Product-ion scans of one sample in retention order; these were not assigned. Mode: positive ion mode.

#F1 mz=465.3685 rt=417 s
{89.0580, 18.0} {103.0811, 8.2} {133.0839, 18.8} {177.1128, 18.7} {185.1862, 4.4} {195.1209, 15.1} {199.1689, 4.9} {201.1638, 4.2} {205.1520, 4.2} {212.1181, 4.3}
{216.2012, 4.6} {239.1501, 17.0} {283.1732, 100.0} {283.2408, 4.8} {284.1772, 18.1} {287.9943, 4.3} {293.1441, 4.6} {298.3503, 6.0} {314.0150, 3.9} {325.2654, 8.1}
{369.2885, 6.6} {388.2149, 3.9} {422.3520, 8.2} {427.2229, 4.5} {431.2923, 4.1} {441.2129, 4.0} {463.2983, 6.2} {465.3728, 6.4}

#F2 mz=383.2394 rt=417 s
{89.0568, 12.8} {107.0684, 100.0} {127.1520, 4.3} {137.1044, 3.7} {187.0255, 28.0} {188.0226, 1.8} {197.1224, 3.5} {219.0080, 2.3} {227.1999, 1.0} {242.1080, 3.9}
{247.1994, 3.7} {255.1709, 4.4} {259.0819, 2.8} {267.1976, 2.6} {303.2874, 17.1} {304.2814, 4.9} {336.1684, 1.9} {363.3163, 3.8} {364.3211, 5.3} {365.2358, 3.2}
{365.3123, 3.7} {381.2703, 6.8} {381.3269, 8.9}

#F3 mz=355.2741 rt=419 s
{99.0566, 2.1} {101.0358, 2.8} {102.0416, 3.6} {111.0602, 0.7} {118.0794, 3.8} {124.1153, 2.6} {125.1287, 2.2} {129.0730, 2.0} {131.0884, 2.2} {133.0848, 2.5}
{207.0857, 2.6} {247.0797, 2.9} {280.7131, 0.6} {293.1109, 0.7} {294.2617, 1.4} {296.2797, 2.5} {303.2299, 1.8} {311.1644, 2.2} {313.2870, 1.8} {314.2848, 2.7}
{331.3025, 16.1} {332.2787, 2.3} {332.3087, 2.0} {333.3138, 2.5} {336.2939, 2.4} {352.8124, 1.9} {353.3217, 4.3} {355.2787, 100.0}

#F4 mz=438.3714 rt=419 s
{91.0530, 13.7} {116.9696, 14.7} {117.0891, 11.2} {133.0823, 13.0} {134.1031, 25.1} {172.1227, 14.3} {191.1644, 19.2} {217.1523, 11.2} {221.1323, 14.5} {239.1490, 100.0}
{255.0755, 14.0} {257.1388, 12.2} {271.1687, 10.7} {281.0968, 23.3} {297.3729, 12.7} {311.0775, 13.0} {311.1250, 12.1} {384.2727, 11.2} {398.1832, 30.8} {409.3578, 25.9}
{410.3580, 12.5} {414.1628, 10.9} {416.1841, 55.5} {418.1845, 11.9} {418.2330, 23.1} {419.3342, 16.6} {421.3481, 28.0} {438.3746, 17.1}

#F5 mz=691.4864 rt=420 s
{89.0608, 1.5} {115.1080, 1.1} {133.0853, 2.0} {140.0651, 1.1} {161.1135, 1.2} {191.1258, 1.1} {192.1190, 1.7} {193.0564, 1.1} {218.0829, 1.0} {251.0183, 1.1}
{267.0484, 1.7} {285.1716, 1.3} {313.1636, 1.0} {368.9859, 1.4} {388.1916, 1.1} {465.2081, 1.9} {487.2303, 1.0} {489.2786, 1.5} {507.1449, 1.0} {523.2742, 1.1}
{525.2707, 1.0} {605.4234, 1.0} {630.9077, 1.4} {659.8272, 1.3} {688.4671, 1.4} {689.5391, 1.0} {689.9402, 1.3} {691.4952, 100.0}

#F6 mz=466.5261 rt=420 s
{85.1000, 1.7} {133.0829, 7.0} {141.1553, 1.6} {147.0489, 1.3} {157.1227, 1.4} {177.1117, 5.0} {195.1260, 1.9} {196.1328, 2.3} {214.2537, 3.8} {221.1317, 1.4}
{258.2254, 1.3} {260.0830, 1.6} {271.2612, 3.1} {283.1737, 3.5} {284.1778, 2.3} {298.3458, 3.1} {314.0732, 1.4} {369.2971, 21.4} {370.2951, 1.6} {373.2209, 1.4}
{397.2284, 1.7} {404.3361, 1.3} {423.1992, 2.2} {449.2541, 7.9} {449.3126, 2.1} {450.2595, 4.4} {463.2940, 1.4} {466.5331, 100.0}

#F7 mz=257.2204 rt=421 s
{99.0795, 28.9} {109.1009, 26.0} {131.1059, 19.0} {147.1117, 46.6} {148.1105, 23.2} {161.1312, 91.3} {175.1508, 100.0} {176.1477, 26.7} {187.1447, 82.0} {201.1638, 38.3}
{202.1400, 23.8} {202.1577, 17.7} {203.1694, 16.1} {215.1750, 31.2} {234.0543, 29.9} {255.2452, 32.5}

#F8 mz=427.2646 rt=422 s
{80.9592, 1.7} {85.0981, 1.1} {89.0586, 6.0} {90.0623, 1.0} {103.0727, 1.6} {107.0682, 2.8} {113.1253, 1.3} {127.1465, 1.4} {133.0823, 9.0} {151.0939, 49.8}
{152.0960, 4.7} {175.1279, 1.0} {177.1377, 1.2} {195.0989, 1.1} {197.2208, 1.5} {216.0751, 1.3} {241.2416, 1.1} {285.2790, 3.1} {286.2794, 1.2} {289.2471, 1.0}
{301.2059, 1.3} {322.3143, 1.0} {347.3148, 100.0} {348.3191, 14.0} {349.3143, 3.1} {355.2679, 1.6} {367.1891, 1.8} {425.3405, 2.1}

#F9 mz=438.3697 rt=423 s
{89.0558, 5.2} {127.1446, 2.8} {133.0841, 11.0} {151.0924, 3.6} {154.9331, 2.3} {161.0810, 3.0} {171.1745, 2.6} {173.1334, 4.0} {175.1479, 2.3} {185.1889, 7.5}
{195.1151, 3.1} {223.1077, 2.8} {223.1704, 2.5} {227.2254, 2.3} {239.1460, 11.6} {240.1486, 2.4} {265.1990, 3.3} {293.1906, 2.4} {313.0358, 2.5} {359.1977, 2.9}
{381.2608, 2.7} {416.1945, 3.6} {417.2462, 2.3} {421.3491, 100.0} {422.3615, 25.3} {423.3692, 3.0} {435.7565, 2.7} {438.3752, 13.8}

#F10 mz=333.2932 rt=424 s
{85.1050, 8.6} {89.0560, 12.2} {89.0826, 1.1} {95.0853, 4.9} {99.1155, 7.6} {113.1340, 1.1} {126.1357, 4.1} {133.0839, 29.2} {134.0831, 6.6} {149.8701, 4.0}
{151.0950, 100.0} {152.0987, 3.8} {227.2310, 3.9} {256.2163, 4.1} {257.2456, 2.6} {271.2562, 2.4} {289.2770, 4.4} {306.9007, 4.5} {316.2972, 3.3} {331.2312, 4.9}

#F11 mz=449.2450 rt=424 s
{81.0293, 10.8} {81.0888, 11.7} {107.0665, 6.6} {127.1464, 8.6} {133.0847, 7.9} {156.0390, 5.1} {170.1963, 10.1} {185.1854, 10.1} {191.1287, 10.1} {201.0848, 7.3}
{219.9883, 6.9} {232.1370, 9.3} {240.2332, 10.7} {265.0110, 5.8} {284.1566, 5.7} {294.7077, 14.2} {296.2829, 6.1} {300.1878, 6.7} {327.2062, 6.4} {367.1823, 15.0}
{369.2974, 100.0} {370.2978, 26.5} {371.2979, 8.0} {413.2688, 6.6} {419.2318, 6.4} {432.0894, 5.8} {437.2516, 10.8} {447.2690, 14.2}

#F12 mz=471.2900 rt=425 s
{89.0587, 3.5} {97.1054, 1.7} {113.1316, 1.7} {133.0853, 9.5} {151.1003, 2.1} {169.0178, 1.5} {169.1876, 1.3} {177.1115, 4.5} {185.1795, 1.8} {185.1944, 1.4}
{195.1208, 14.8} {196.0987, 1.3} {196.1257, 3.0} {237.1277, 1.3} {285.2783, 3.5} {317.2464, 1.4} {333.1408, 1.5} {373.7118, 1.4} {391.3398, 100.0} {391.4017, 2.3}
{392.3434, 20.8} {393.3403, 6.0} {394.1461, 1.6} {405.3480, 1.6} {408.0009, 1.7} {415.2448, 1.4} {459.2717, 1.7} {468.5404, 1.9}

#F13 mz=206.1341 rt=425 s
{102.0622, 1.6} {123.0479, 4.0} {165.1148, 2.2} {168.1007, 5.2} {170.1155, 12.3} {188.1310, 17.0} {189.1327, 5.9} {206.1364, 100.0}

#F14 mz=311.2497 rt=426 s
{220.0583, 5.6} {223.1937, 7.8} {242.1337, 5.1} {249.2463, 5.6} {253.2155, 6.3} {272.2433, 4.2} {292.1388, 5.6} {311.2543, 100.0}

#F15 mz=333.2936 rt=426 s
{81.0679, 33.0} {89.0581, 24.8} {133.0836, 58.8} {134.1082, 27.4} {151.0975, 100.0} {152.0965, 15.1} {163.9763, 23.9} {183.2177, 24.2} {271.2724, 30.2} {272.8956, 5.3}
{307.1842, 5.3} {331.2055, 16.0}

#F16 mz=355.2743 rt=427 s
{79.0203, 11.7} {99.0613, 19.4} {101.0393, 7.2} {113.0754, 7.9} {135.0805, 6.4} {142.1079, 11.1} {177.0653, 3.4} {183.1364, 5.8} {183.2114, 12.8} {186.1078, 10.5}
{211.0121, 14.8} {226.2185, 11.1} {295.2866, 12.2} {296.0273, 8.8} {299.1239, 7.7} {313.2863, 10.1} {331.3006, 100.0} {332.2994, 28.1} {338.3400, 16.9} {339.3431, 11.9}
{349.3097, 8.1} {352.6846, 4.7} {353.2047, 9.2} {353.2632, 24.7} {353.3278, 7.6} {353.3776, 7.3} {355.2795, 77.5}

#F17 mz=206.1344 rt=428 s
{76.0734, 10.9} {97.0979, 4.2} {102.0533, 5.5} {103.0520, 6.3} {170.1135, 10.8} {188.1271, 9.5} {189.1257, 3.6} {206.1356, 100.0}

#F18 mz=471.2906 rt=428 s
{89.0559, 4.6} {111.0370, 7.3} {127.1432, 6.2} {133.0821, 14.8} {134.0834, 4.1} {163.1427, 4.4} {187.1451, 5.8} {195.1232, 12.7} {213.2362, 4.9} {225.1310, 4.6}
{229.1461, 5.8} {241.2225, 4.9} {265.1629, 4.1} {291.1436, 4.2} {313.2540, 5.1} {329.2551, 5.9} {344.2274, 4.0} {345.2229, 4.1} {369.2497, 4.3} {371.2363, 5.8}
{386.2322, 5.5} {391.3395, 100.0} {392.3427, 35.8} {415.2253, 6.8} {453.3301, 4.5} {456.3448, 3.7} {468.5398, 7.8} {469.3139, 4.3}

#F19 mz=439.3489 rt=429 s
{87.0375, 17.1} {107.0810, 15.1} {131.0687, 19.2} {131.1069, 15.1} {173.1279, 15.3} {175.1504, 19.4} {179.1020, 15.7} {191.1762, 100.0} {192.1815, 25.6} {192.2281, 16.7}
{203.1743, 71.7} {203.1971, 14.2} {204.1786, 19.8} {205.1908, 14.2} {206.1935, 26.8} {217.1952, 19.0} {231.1748, 26.8} {243.2121, 20.0} {247.1691, 54.7} {248.1675, 15.5}
{261.1807, 25.6} {287.2577, 19.4} {316.2370, 22.9} {337.2452, 14.4} {381.3111, 16.9} {393.3458, 17.9} {421.3588, 18.4} {423.3795, 15.3}

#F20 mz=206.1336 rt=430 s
{102.1023, 48.4} {113.0597, 30.7} {170.1142, 35.5} {188.1270, 100.0}

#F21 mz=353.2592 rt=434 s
{85.0448, 1.7} {98.0446, 3.5} {103.0781, 3.1} {111.0601, 2.6} {113.0769, 3.5} {117.0693, 4.6} {131.0907, 5.2} {141.1067, 3.2} {176.9800, 2.4} {188.0077, 2.2}
{197.0334, 3.2} {199.0270, 4.2} {201.0208, 3.6} {213.1654, 1.9} {217.0337, 2.2} {270.8586, 2.3} {295.2618, 2.0} {307.1283, 2.4} {311.1512, 3.8} {312.0308, 2.2}
{313.2833, 2.9} {329.1519, 2.2} {331.3004, 12.5} {332.3053, 2.3} {334.2845, 2.9} {337.1820, 1.5} {351.2319, 2.9} {353.2635, 100.0}

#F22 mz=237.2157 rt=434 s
{97.0964, 9.0} {109.1006, 8.9} {127.1073, 8.2} {133.1003, 9.6} {167.0362, 10.1} {167.1504, 13.7} {169.0354, 6.4} {177.1690, 6.6} {192.0023, 12.1} {207.0304, 5.0}
{219.2132, 35.4} {220.2005, 5.4} {220.2275, 11.1} {237.2185, 100.0}

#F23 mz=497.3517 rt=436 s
{129.0914, 2.2} {129.1249, 2.2} {133.0835, 13.2} {177.1087, 12.3} {186.1098, 2.2} {195.1367, 3.9} {211.1295, 2.7} {228.1215, 1.6} {231.1400, 2.5} {243.2348, 2.2}
{257.2586, 1.8} {283.1747, 58.4} {284.1751, 7.3} {285.1770, 3.4} {340.2437, 2.1} {373.3250, 1.7} {387.2292, 1.8} {395.2842, 1.8} {395.4146, 1.8} {439.3144, 1.8}
{479.3566, 2.8} {479.3994, 9.6} {480.3504, 2.1} {480.3986, 7.3} {489.2912, 2.2} {495.3451, 9.0} {495.5695, 1.8} {497.3577, 100.0}

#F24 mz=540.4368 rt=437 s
{76.0726, 10.2} {117.0893, 11.6} {133.0841, 44.3} {133.1146, 8.9} {177.1115, 19.3} {185.1841, 9.4} {221.1388, 10.9} {221.1609, 9.3} {228.1176, 11.4} {229.2123, 15.3}
{265.1324, 9.9} {283.1918, 10.2} {315.1981, 10.6} {327.1999, 100.0} {328.2049, 15.7} {339.2428, 10.2} {373.6959, 10.5} {431.2330, 10.5} {457.2461, 9.4} {457.3393, 16.2}
{475.3087, 9.5} {483.3029, 9.7} {501.8466, 13.1} {523.4139, 37.2} {524.4199, 17.9} {525.3746, 8.8} {537.3656, 13.3} {538.3063, 10.4}

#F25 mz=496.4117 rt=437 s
{87.0381, 3.5} {89.0586, 5.8} {90.0660, 4.6} {98.0645, 3.6} {101.0597, 6.1} {133.0846, 22.0} {177.1086, 8.4} {190.0734, 3.3} {195.1187, 4.3} {197.1275, 3.9}
{217.0103, 3.1} {221.1377, 3.1} {239.1511, 6.3} {259.2401, 4.3} {275.1544, 3.9} {283.1740, 100.0} {283.2798, 3.2} {284.1725, 7.9} {286.1879, 5.0} {343.1923, 3.4}
{344.1327, 3.3} {351.2300, 3.6} {458.8210, 3.4} {479.3883, 7.1} {479.7184, 3.7} {480.4037, 7.5} {494.3225, 3.5} {496.4185, 31.0}

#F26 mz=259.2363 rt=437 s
{93.0701, 2.5} {95.0886, 4.2} {109.0975, 8.3} {111.1130, 2.8} {119.0844, 6.2} {121.1002, 4.9} {122.1055, 1.2} {123.1143, 3.4} {124.1152, 3.2} {125.1268, 6.3}
{133.0988, 2.6} {135.1175, 3.4} {137.1319, 3.7} {149.1346, 6.6} {161.1230, 2.6} {163.1440, 19.1} {164.1528, 4.9} {177.1619, 20.6} {178.1624, 5.5} {189.1615, 12.2}
{201.1614, 2.8} {203.1759, 10.7} {218.8925, 4.1} {230.1163, 2.7} {241.1844, 3.4} {259.2400, 100.0}

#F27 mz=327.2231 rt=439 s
{139.1101, 5.2} {141.9861, 10.5} {165.1637, 7.5} {173.9894, 9.4} {230.2426, 4.3} {282.1884, 7.3} {325.2665, 17.1} {327.2275, 100.0}

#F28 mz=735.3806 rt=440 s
{89.0550, 0.6} {131.0639, 0.6} {133.0858, 1.1} {143.1073, 0.7} {215.2003, 0.7} {235.1485, 0.7} {239.0807, 0.8} {283.1134, 0.8} {353.1531, 0.9} {357.8804, 0.7}
{373.2700, 1.1} {415.2533, 0.9} {595.8605, 0.6} {613.4135, 0.8} {615.4429, 11.6} {616.4425, 5.4} {617.4479, 1.0} {633.4607, 1.6} {634.4671, 1.0} {635.4672, 1.4}
{655.4843, 0.8} {656.5124, 1.0} {682.3728, 0.6} {732.4951, 0.6} {732.5643, 0.7} {733.4379, 0.7} {733.4868, 1.1} {735.3912, 100.0}

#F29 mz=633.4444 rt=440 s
{145.0807, 9.9} {189.1222, 5.5} {228.1196, 5.3} {253.2204, 4.8} {259.2375, 8.2} {262.0620, 4.7} {306.2391, 5.9} {327.1870, 4.3} {327.2248, 67.1} {327.3072, 4.8}
{328.1639, 4.8} {328.1990, 6.3} {328.2207, 5.0} {345.2523, 7.1} {346.2413, 6.1} {368.2550, 10.6} {369.2557, 10.3} {491.2749, 4.9} {510.2664, 5.6} {547.2222, 6.0}
{605.3691, 6.5} {612.4699, 4.4} {612.6806, 5.0} {624.4270, 8.1} {629.9293, 5.8} {630.3839, 5.1} {631.4005, 8.0} {633.4507, 100.0}

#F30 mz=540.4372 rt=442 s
{109.1018, 12.4} {117.0887, 15.9} {133.0872, 45.9} {147.0970, 23.3} {177.1061, 12.7} {191.1267, 20.2} {204.1816, 15.6} {205.1782, 11.3} {243.2289, 11.8} {304.2171, 12.8}
{327.2101, 16.5} {336.2072, 11.5} {340.0073, 12.2} {403.2361, 13.6} {421.1093, 13.1} {470.3249, 13.9} {497.3575, 100.0} {498.3568, 36.5} {499.3584, 20.8} {504.1484, 12.1}
{515.3657, 16.8} {516.3746, 20.1} {523.4252, 45.0} {523.4992, 14.4} {524.4142, 14.1} {525.4393, 20.5} {537.5812, 19.9} {538.3984, 21.6}

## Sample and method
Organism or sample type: Homo sapiens
Mass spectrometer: maXis
Preparation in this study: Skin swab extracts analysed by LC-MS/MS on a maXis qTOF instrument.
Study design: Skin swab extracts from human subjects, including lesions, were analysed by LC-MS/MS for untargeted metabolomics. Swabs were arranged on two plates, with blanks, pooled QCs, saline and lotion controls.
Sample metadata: material: skin swab extract
Dataset: skin swabs
